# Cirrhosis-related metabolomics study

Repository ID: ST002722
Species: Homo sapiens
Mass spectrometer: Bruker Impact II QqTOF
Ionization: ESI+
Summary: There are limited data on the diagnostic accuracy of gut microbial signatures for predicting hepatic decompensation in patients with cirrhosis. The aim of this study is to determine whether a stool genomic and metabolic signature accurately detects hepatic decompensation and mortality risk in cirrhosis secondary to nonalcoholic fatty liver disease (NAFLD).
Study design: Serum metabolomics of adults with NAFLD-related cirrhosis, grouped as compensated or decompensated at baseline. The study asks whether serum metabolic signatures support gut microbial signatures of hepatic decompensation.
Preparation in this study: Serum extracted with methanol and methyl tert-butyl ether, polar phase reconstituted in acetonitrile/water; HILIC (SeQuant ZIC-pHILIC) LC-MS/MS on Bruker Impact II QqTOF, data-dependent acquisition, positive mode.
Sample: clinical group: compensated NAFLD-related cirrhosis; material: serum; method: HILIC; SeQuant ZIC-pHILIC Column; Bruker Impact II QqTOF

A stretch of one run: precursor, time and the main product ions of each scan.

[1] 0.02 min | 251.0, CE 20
strong (>30%): 197.0 224.0 242.0 251.0

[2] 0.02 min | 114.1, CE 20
strong (>30%): 70.1 86.1 114.1 114.1

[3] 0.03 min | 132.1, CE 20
strong (>30%): 86.1

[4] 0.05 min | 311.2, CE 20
strong (>30%): 91.1 149.0 311.2

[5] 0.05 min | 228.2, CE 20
strong (>30%): 69.1 81.1 95.1

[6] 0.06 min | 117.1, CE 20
strong (>30%): 70.1 72.1

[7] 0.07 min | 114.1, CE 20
strong (>30%): 70.1 114.1

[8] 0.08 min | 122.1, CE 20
strong (>30%): 122.1

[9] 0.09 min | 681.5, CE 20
strong (>30%): 663.5 664.5
medium (5-30%): 607.4 608.4 665.5

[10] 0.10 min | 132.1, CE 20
strong (>30%): 86.1 89.1

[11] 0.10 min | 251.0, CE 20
strong (>30%): 197.0 224.0 242.0 251.0

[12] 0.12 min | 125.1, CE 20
strong (>30%): 84.0 125.1

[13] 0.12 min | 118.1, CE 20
strong (>30%): 72.1

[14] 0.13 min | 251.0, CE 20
strong (>30%): 197.0 224.0 242.0 251.0

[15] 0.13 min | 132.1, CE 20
strong (>30%): 86.1

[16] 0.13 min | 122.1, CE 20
strong (>30%): 122.1

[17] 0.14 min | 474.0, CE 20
strong (>30%): 474.0

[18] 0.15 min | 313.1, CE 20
strong (>30%): 91.1
medium (5-30%): 311.2

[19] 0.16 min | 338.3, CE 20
strong (>30%): 90.1 171.1 338.4

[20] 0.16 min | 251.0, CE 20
strong (>30%): 197.0 224.0 242.0 251.0

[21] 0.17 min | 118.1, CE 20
strong (>30%): 72.1

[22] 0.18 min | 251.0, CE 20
strong (>30%): 197.0 224.0 242.0 251.0

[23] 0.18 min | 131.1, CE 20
strong (>30%): 86.1

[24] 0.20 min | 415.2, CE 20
strong (>30%): 119.1

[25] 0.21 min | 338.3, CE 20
strong (>30%): 90.1 338.3

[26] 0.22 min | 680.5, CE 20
strong (>30%): 663.5 664.5
medium (5-30%): 607.4 608.4 665.5

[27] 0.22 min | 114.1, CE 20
strong (>30%): 70.1 114.1

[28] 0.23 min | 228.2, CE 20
strong (>30%): 81.1 95.1 109.1

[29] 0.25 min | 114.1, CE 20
strong (>30%): 70.1 114.1

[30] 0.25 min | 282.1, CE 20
strong (>30%): 282.1
